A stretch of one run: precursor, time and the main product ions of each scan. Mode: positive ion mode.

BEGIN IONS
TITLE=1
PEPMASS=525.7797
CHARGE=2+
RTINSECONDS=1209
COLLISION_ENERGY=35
185.000 14
245.335 38
283.242 19
290.170 21
349.163 51
351.284 17
359.000 22
360.564 12
363.223 13
364.204 14
368.948 17
375.882 26
406.266 16
411.109 20
412.646 18
417.286 19
424.211 27
430.362 14
435.265 24
437.025 24
439.276 13
450.150 18
451.930 76
453.173 20
463.376 41
471.356 31
472.410 16
479.100 20
480.094 27
482.132 14
489.302 46
507.308 100
508.556 16
516.219 44
576.181 19
721.103 15
END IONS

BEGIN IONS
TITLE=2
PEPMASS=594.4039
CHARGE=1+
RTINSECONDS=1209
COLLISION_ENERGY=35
576.405 100
END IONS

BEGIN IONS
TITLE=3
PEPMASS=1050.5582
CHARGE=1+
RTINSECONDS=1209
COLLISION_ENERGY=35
414.443 9
576.410 9
594.282 5
1032.462 100
END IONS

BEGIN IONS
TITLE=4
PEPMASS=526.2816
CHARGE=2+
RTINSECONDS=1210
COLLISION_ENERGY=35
188.271 14
281.870 15
297.862 35
325.274 21
344.379 43
353.391 33
363.214 16
364.116 25
367.348 17
373.096 52
375.374 14
376.149 23
405.222 32
436.968 20
442.530 14
454.972 30
464.513 21
465.465 27
466.307 65
472.345 23
479.979 44
480.787 17
482.482 48
486.233 28
487.731 18
490.374 25
494.429 20
498.176 30
508.366 100
517.864 78
558.249 16
574.701 22
613.414 36
627.301 86
665.990 37
743.205 29
END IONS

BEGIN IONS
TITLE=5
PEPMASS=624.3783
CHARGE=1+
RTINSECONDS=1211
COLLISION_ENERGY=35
255.219 10
273.266 12
435.286 13
444.337 4
606.312 100
END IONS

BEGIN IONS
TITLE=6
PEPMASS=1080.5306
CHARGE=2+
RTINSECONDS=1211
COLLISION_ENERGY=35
444.320 52
462.249 100
570.400 7
606.269 54
624.334 70
732.253 5
762.290 10
768.389 21
771.365 20
786.299 12
834.322 4
843.311 28
852.287 42
900.362 9
918.368 8
930.369 8
948.257 7
990.392 16
999.263 20
1014.293 9
1062.243 17
1224.315 5
1536.407 6
END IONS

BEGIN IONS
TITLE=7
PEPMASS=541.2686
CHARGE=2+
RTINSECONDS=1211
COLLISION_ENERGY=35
274.471 10
286.285 5
406.961 5
408.932 4
437.331 5
438.346 5
443.734 11
487.421 6
491.204 6
493.979 5
505.269 7
523.160 16
531.733 7
559.882 9
626.078 4
679.915 6
719.350 5
736.462 100
END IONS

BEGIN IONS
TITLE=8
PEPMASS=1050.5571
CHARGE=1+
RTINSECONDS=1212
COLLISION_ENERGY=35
414.373 10
594.328 6
1032.378 100
END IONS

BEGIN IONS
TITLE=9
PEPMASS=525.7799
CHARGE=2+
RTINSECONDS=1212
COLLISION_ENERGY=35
163.361 9
182.110 7
191.112 8
213.424 11
217.129 12
235.984 7
245.225 15
261.765 12
272.377 9
277.109 8
280.588 14
285.165 8
311.100 13
344.010 67
363.195 11
414.252 9
435.473 13
439.064 9
453.358 18
462.008 9
471.192 7
479.114 10
481.661 8
482.283 23
488.140 8
489.217 17
490.415 33
507.300 100
508.226 57
509.390 8
516.306 16
554.992 14
560.426 13
574.813 10
669.137 9
700.355 8
END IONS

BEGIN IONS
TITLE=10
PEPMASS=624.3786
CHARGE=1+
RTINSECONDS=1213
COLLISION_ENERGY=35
255.246 12
273.269 11
435.303 14
444.416 5
606.337 100
END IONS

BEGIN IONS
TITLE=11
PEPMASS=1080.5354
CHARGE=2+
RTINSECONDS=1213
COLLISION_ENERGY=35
444.392 53
462.378 100
570.374 7
606.328 52
624.422 69
762.146 15
768.377 17
771.414 14
786.307 11
843.311 22
852.241 45
900.199 10
918.307 9
930.340 8
948.241 7
990.352 16
999.272 15
1005.378 4
1014.301 5
1062.384 12
1536.383 6
END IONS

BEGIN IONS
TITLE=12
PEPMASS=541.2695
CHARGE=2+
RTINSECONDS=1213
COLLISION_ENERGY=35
491.497 9
509.674 11
525.830 6
736.659 100
737.451 9
END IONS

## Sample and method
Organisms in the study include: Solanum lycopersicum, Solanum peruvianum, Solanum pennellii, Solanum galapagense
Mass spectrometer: LTQ-FT (Thermo Fisher Scientific)
Sample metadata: organism: Solanum peruvianum; tissue: fruit; cultivar: LA0372
Data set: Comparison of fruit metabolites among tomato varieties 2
